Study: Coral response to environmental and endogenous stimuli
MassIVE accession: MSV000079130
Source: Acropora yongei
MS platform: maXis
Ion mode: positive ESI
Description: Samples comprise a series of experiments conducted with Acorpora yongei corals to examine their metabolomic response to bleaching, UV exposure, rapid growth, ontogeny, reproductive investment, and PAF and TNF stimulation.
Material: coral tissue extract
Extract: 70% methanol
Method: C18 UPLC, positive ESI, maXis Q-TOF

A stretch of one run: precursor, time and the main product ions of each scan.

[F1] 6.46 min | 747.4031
401.231 7%, 401.181 4%, 387.203 6%, 387.173 4%, 386.198 19%, 385.264 4%, 385.198 100%, 372.284 4%, 371.219 8%, 307.162 4%, 300.128 9%, 299.126 48%, 278.151 4%, 269.111 4%, 231.109 5%, 124.074 6%

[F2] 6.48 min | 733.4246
716.470 6%, 696.281 6%, 669.186 8%, 647.672 7%, 612.818 6%, 559.146 7%, 537.242 6%, 477.830 6%, 394.268 8%, 386.209 8%, 385.251 7%, 385.197 68%, 373.218 7%, 372.220 31%, 371.218 100%, 354.208 7%, 347.165 8%, 300.124 16%, 299.126 18%, 291.131 6%, 261.166 8%, 251.092 6%, 249.977 6%, 234.166 6%, 192.076 8%, 153.048 6%, 137.090 7%, 117.030 7%

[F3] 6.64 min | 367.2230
349.181 76%, 347.257 84%, 277.110 84%, 249.160 79%, 231.046 76%, 229.096 76%, 225.079 77%, 216.174 100%, 201.131 81%, 193.109 73%, 190.164 87%, 186.124 75%, 161.135 79%, 159.121 95%, 159.086 79%, 156.083 75%, 145.100 93%, 134.098 76%, 131.007 72%, 124.116 75%, 123.085 72%, 121.088 88%, 118.074 85%, 115.060 88%, 110.100 84%, 107.087 87%, 93.073 83%, 78.097 91%

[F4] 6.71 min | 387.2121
385.153 16%, 364.048 16%, 326.933 15%, 326.329 13%, 325.342 20%, 324.322 30%, 300.128 46%, 299.124 100%, 271.123 13%, 264.962 19%, 261.108 13%, 247.902 12%, 245.083 15%, 229.124 13%, 214.084 14%, 213.168 16%, 209.891 15%, 189.043 17%, 181.103 14%, 163.079 14%, 155.085 13%, 145.088 13%, 137.050 12%, 136.010 12%, 115.045 13%, 109.102 12%, 105.070 15%, 94.074 15%

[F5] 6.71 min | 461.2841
461.288 12%, 417.262 11%, 403.281 9%, 401.229 12%, 399.184 10%, 392.247 11%, 377.204 8%, 360.196 10%, 357.188 11%, 339.106 9%, 336.257 9%, 334.174 13%, 333.169 100%, 289.158 10%, 275.050 10%, 274.327 13%, 231.037 10%, 230.160 12%, 223.153 8%, 217.082 11%, 209.073 9%, 206.941 13%, 199.826 8%, 193.054 11%, 155.088 14%, 152.885 11%, 125.060 12%, 109.071 15%

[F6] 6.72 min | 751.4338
707.395 6%, 657.183 7%, 638.195 6%, 597.363 6%, 443.281 9%, 410.370 7%, 403.238 7%, 400.174 7%, 394.201 8%, 389.221 11%, 388.221 23%, 387.214 100%, 385.234 6%, 385.188 11%, 371.223 11%, 369.201 6%, 341.202 12%, 339.234 6%, 301.141 7%, 299.124 28%, 298.907 7%, 292.228 7%, 287.141 7%, 283.028 7%, 271.146 11%, 229.114 7%, 211.145 6%, 203.103 8%

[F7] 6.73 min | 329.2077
303.129 25%, 283.135 22%, 273.181 27%, 229.165 24%, 223.150 25%, 216.927 23%, 216.183 22%, 190.158 23%, 185.091 22%, 183.115 26%, 179.012 25%, 173.130 25%, 169.104 23%, 166.077 25%, 159.116 26%, 157.103 28%, 155.087 23%, 147.120 22%, 145.101 71%, 143.083 23%, 137.003 22%, 135.107 22%, 134.096 30%, 133.099 35%, 120.085 23%, 105.070 100%, 93.071 23%, 91.053 26%

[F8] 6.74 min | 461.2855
413.212 17%, 404.287 19%, 401.161 20%, 378.143 19%, 368.007 16%, 358.198 18%, 358.177 22%, 357.172 39%, 348.208 16%, 347.181 16%, 346.168 16%, 339.148 16%, 335.171 19%, 334.160 18%, 333.167 100%, 328.269 18%, 259.134 18%, 251.127 17%, 237.114 16%, 231.100 17%, 228.046 16%, 209.053 17%, 201.128 17%, 188.027 21%, 169.046 32%, 167.086 20%, 136.926 17%, 97.037 17%

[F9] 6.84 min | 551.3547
551.356 100%, 544.141 15%, 535.283 15%, 527.223 15%, 498.090 22%, 474.048 13%, 464.259 13%, 461.258 14%, 441.869 17%, 435.309 20%, 431.328 17%, 417.292 15%, 334.209 15%, 330.910 14%, 315.194 16%, 315.106 17%, 308.985 18%, 305.208 14%, 301.133 16%, 274.034 18%, 261.114 13%, 253.114 15%, 184.073 33%, 170.086 18%, 161.058 20%, 135.000 16%, 123.041 21%, 107.089 19%

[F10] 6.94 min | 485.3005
485.307 6%, 446.270 10%, 445.268 100%, 427.259 13%, 346.949 5%, 313.323 4%, 294.312 5%, 195.002 5%, 176.990 7%, 146.000 7%

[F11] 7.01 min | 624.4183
624.425 26%, 622.009 15%, 577.351 15%, 561.132 14%, 543.236 15%, 525.150 14%, 521.281 17%, 511.243 17%, 494.335 16%, 487.883 19%, 465.181 16%, 452.309 20%, 399.257 23%, 395.921 17%, 383.179 16%, 365.309 19%, 355.869 17%, 350.901 17%, 329.149 15%, 271.165 15%, 246.959 16%, 235.126 20%, 224.103 15%, 218.977 19%, 184.073 100%, 179.060 15%, 155.145 20%, 137.094 19%

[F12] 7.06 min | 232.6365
227.103 15%, 223.066 19%, 221.130 26%, 212.124 16%, 204.930 14%, 203.119 19%, 202.105 18%, 199.069 18%, 198.133 14%, 193.097 100%, 187.031 16%, 184.093 29%, 179.141 27%, 177.007 17%, 175.085 22%, 171.032 16%, 166.080 37%, 153.057 16%, 152.963 17%, 148.061 18%, 136.003 18%, 129.093 17%, 128.967 14%, 119.090 16%, 119.017 16%, 109.066 14%, 92.990 18%, 90.051 15%

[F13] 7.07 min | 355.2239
324.214 37%, 300.202 43%, 287.204 35%, 244.211 35%, 222.903 49%, 212.143 35%, 186.134 39%, 186.059 45%, 185.125 64%, 175.140 41%, 174.116 42%, 173.122 44%, 169.104 41%, 157.100 53%, 151.111 38%, 150.127 41%, 149.026 35%, 147.120 65%, 147.077 36%, 146.093 73%, 143.084 37%, 134.098 35%, 133.102 36%, 131.086 100%, 122.101 35%, 121.100 85%, 119.085 66%, 117.068 34%

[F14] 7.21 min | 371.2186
330.247 10%, 253.159 6%, 246.117 23%, 245.114 100%, 233.123 7%, 213.126 8%, 204.105 6%, 200.150 6%, 197.104 6%, 185.102 6%, 175.072 6%, 173.132 6%, 172.127 6%, 168.065 6%, 167.068 6%, 161.130 10%, 158.109 10%, 157.102 6%, 155.082 9%, 148.117 6%, 148.056 6%, 133.100 7%, 131.085 10%, 121.036 6%, 120.090 6%, 119.084 8%, 105.068 11%, 98.039 7%

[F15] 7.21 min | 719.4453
372.221 14%, 371.219 65%, 371.182 7%, 369.202 8%, 354.212 4%, 353.207 11%, 246.118 16%, 245.115 100%, 164.080 6%

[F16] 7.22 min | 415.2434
369.203 13%, 356.178 13%, 355.213 16%, 355.153 13%, 328.156 30%, 327.157 100%, 320.132 13%, 299.158 29%, 290.181 12%, 270.867 14%, 269.059 15%, 259.092 14%, 243.065 13%, 237.090 15%, 236.018 15%, 232.145 12%, 229.118 12%, 220.083 14%, 201.122 13%, 192.117 13%, 191.102 12%, 184.074 13%, 163.079 12%, 161.037 13%, 156.058 12%, 150.124 38%, 137.993 13%, 91.060 13%

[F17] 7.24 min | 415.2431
412.331 12%, 386.987 11%, 383.218 11%, 379.185 11%, 341.183 11%, 331.131 11%, 330.176 13%, 328.160 21%, 327.156 100%, 305.048 12%, 301.178 12%, 299.216 13%, 299.160 14%, 283.155 11%, 262.928 11%, 259.089 12%, 249.166 13%, 241.894 17%, 241.077 13%, 241.037 16%, 233.101 13%, 231.043 11%, 202.029 11%, 199.151 17%, 179.979 13%, 157.102 12%, 150.129 13%, 137.059 12%

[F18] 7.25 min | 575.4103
575.413 100%, 559.182 10%, 502.341 8%, 502.060 9%, 482.885 8%, 455.204 10%, 433.811 10%, 432.171 8%, 418.956 8%, 410.010 9%, 389.312 8%, 362.886 9%, 327.026 8%, 313.145 7%, 312.258 8%, 298.016 8%, 295.212 12%, 278.031 10%, 249.162 13%, 245.108 8%, 235.172 11%, 221.121 8%, 215.107 10%, 209.125 9%, 194.117 10%, 193.056 8%, 168.933 10%, 152.956 9%

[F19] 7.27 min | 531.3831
531.384 100%, 529.359 8%, 528.361 15%, 513.382 9%, 513.297 8%, 511.220 8%, 494.313 10%, 489.912 11%, 471.292 11%, 451.188 10%, 425.667 9%, 415.298 8%, 413.135 9%, 399.234 8%, 390.031 9%, 359.976 13%, 342.246 8%, 329.099 9%, 322.143 13%, 311.270 13%, 311.228 8%, 307.151 9%, 262.921 9%, 260.067 11%, 254.909 8%, 198.988 14%, 187.143 8%, 175.949 12%

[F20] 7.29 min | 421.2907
406.303 14%, 405.286 25%, 404.287 33%, 403.280 100%, 403.172 14%, 357.304 15%, 341.216 15%, 335.156 14%, 332.182 15%, 309.143 14%, 291.154 15%, 253.079 14%, 252.905 14%, 252.070 17%, 246.159 15%, 233.089 15%, 225.053 14%, 216.139 12%, 204.107 13%, 195.116 14%, 173.136 13%, 157.102 16%, 149.019 15%, 147.043 15%, 135.083 15%, 133.097 17%, 132.096 19%, 95.084 17%

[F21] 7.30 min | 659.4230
355.212 8%, 354.212 28%, 353.208 100%, 329.208 15%

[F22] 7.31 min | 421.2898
404.281 21%, 403.341 8%, 403.278 100%, 386.269 8%, 385.262 18%, 376.280 9%, 373.240 8%, 367.187 9%, 353.208 14%, 347.134 9%, 332.201 16%, 325.190 11%, 285.117 9%, 262.873 8%, 259.066 9%, 242.913 8%, 238.145 9%, 204.144 8%, 204.109 8%, 200.950 8%, 195.074 9%, 187.146 10%, 165.052 9%, 147.042 15%, 133.104 8%, 129.066 9%, 107.086 8%, 106.069 8%

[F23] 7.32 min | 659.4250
527.282 4%, 488.164 5%, 403.288 4%, 355.210 7%, 354.210 30%, 353.209 100%, 349.895 5%, 330.216 5%, 329.205 14%, 329.160 5%, 186.107 5%, 136.071 5%

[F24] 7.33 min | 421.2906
419.311 9%, 405.284 18%, 404.281 34%, 403.280 100%, 401.276 7%, 388.251 10%, 387.265 7%, 385.273 12%, 368.305 8%, 367.183 11%, 364.868 9%, 358.332 7%, 333.209 9%, 332.196 15%, 331.214 8%, 295.151 9%, 293.202 8%, 267.081 9%, 250.181 9%, 205.116 8%, 185.137 7%, 181.103 9%, 147.041 12%, 135.053 8%, 132.089 9%, 131.002 7%, 123.080 9%, 107.084 7%

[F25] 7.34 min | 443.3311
443.333 100%, 441.242 8%, 438.787 3%, 425.179 3%, 419.169 6%, 416.699 5%, 405.253 5%, 393.248 5%, 367.198 7%, 363.286 10%, 355.239 8%, 341.205 7%, 334.220 7%, 333.246 5%, 332.262 6%, 331.261 6%, 319.189 6%, 319.139 8%, 298.924 5%, 277.219 9%, 204.893 9%, 185.134 10%, 181.085 10%, 179.108 9%, 177.139 11%, 167.040 8%, 142.024 8%, 109.098 8%

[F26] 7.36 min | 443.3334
443.334 100%, 441.296 12%, 441.263 14%, 400.332 12%, 367.202 13%, 363.288 15%, 361.364 19%, 329.210 13%, 319.807 11%, 295.151 13%, 277.146 17%, 261.140 14%, 258.916 12%, 244.924 14%, 240.096 15%, 239.079 19%, 238.904 14%, 226.977 12%, 215.183 19%, 203.159 15%, 184.069 20%, 181.089 11%, 179.140 16%, 164.935 12%, 155.070 18%, 149.092 13%, 127.073 16%, 107.966 12%

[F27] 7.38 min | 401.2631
399.346 9%, 399.309 100%, 386.290 10%, 385.199 12%, 367.190 9%, 347.149 9%, 333.206 9%, 330.252 10%, 272.902 21%, 267.094 13%, 247.106 9%, 228.933 10%, 205.189 15%, 201.119 12%, 200.921 9%, 189.010 12%, 185.010 14%, 180.929 12%, 171.115 12%, 159.111 11%, 149.046 13%, 145.107 14%, 133.063 12%, 129.017 11%, 121.025 12%, 117.066 9%, 111.012 13%, 97.062 15%

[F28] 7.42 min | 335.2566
279.195 12%, 279.154 12%, 247.122 11%, 221.923 15%, 211.144 13%, 192.153 17%, 190.134 12%, 187.154 16%, 180.146 22%, 179.142 100%, 178.166 13%, 173.123 14%, 164.118 17%, 145.095 15%, 141.070 14%, 138.058 13%, 137.098 13%, 136.086 14%, 135.086 16%, 123.078 55%, 120.090 15%, 109.104 18%, 109.060 15%, 104.105 17%, 95.088 12%, 95.034 11%, 93.067 14%, 91.055 13%

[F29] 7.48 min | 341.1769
341.179 100%, 260.092 18%, 255.081 18%, 241.071 32%, 229.075 17%, 228.061 17%, 223.096 19%, 223.066 25%, 222.051 18%, 211.146 19%, 211.068 18%, 205.055 19%, 197.050 18%, 188.144 17%, 187.040 17%, 184.043 18%, 183.120 25%, 183.034 34%, 179.035 19%, 166.032 22%, 165.034 17%, 162.064 20%, 147.010 19%, 131.090 31%, 119.015 19%, 116.985 17%, 111.984 17%, 110.974 41%

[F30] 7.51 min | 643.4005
627.247 10%, 595.098 8%, 580.628 9%, 533.470 8%, 515.667 10%, 451.108 9%, 399.252 7%, 385.184 8%, 379.212 8%, 374.318 8%, 373.152 8%, 360.196 8%, 359.173 7%, 359.143 9%, 347.202 16%, 345.261 8%, 344.190 9%, 343.191 11%, 342.181 24%, 341.179 100%, 340.199 8%, 325.201 8%, 312.304 8%, 308.164 8%, 307.106 9%, 241.204 7%, 216.104 9%, 177.057 9%
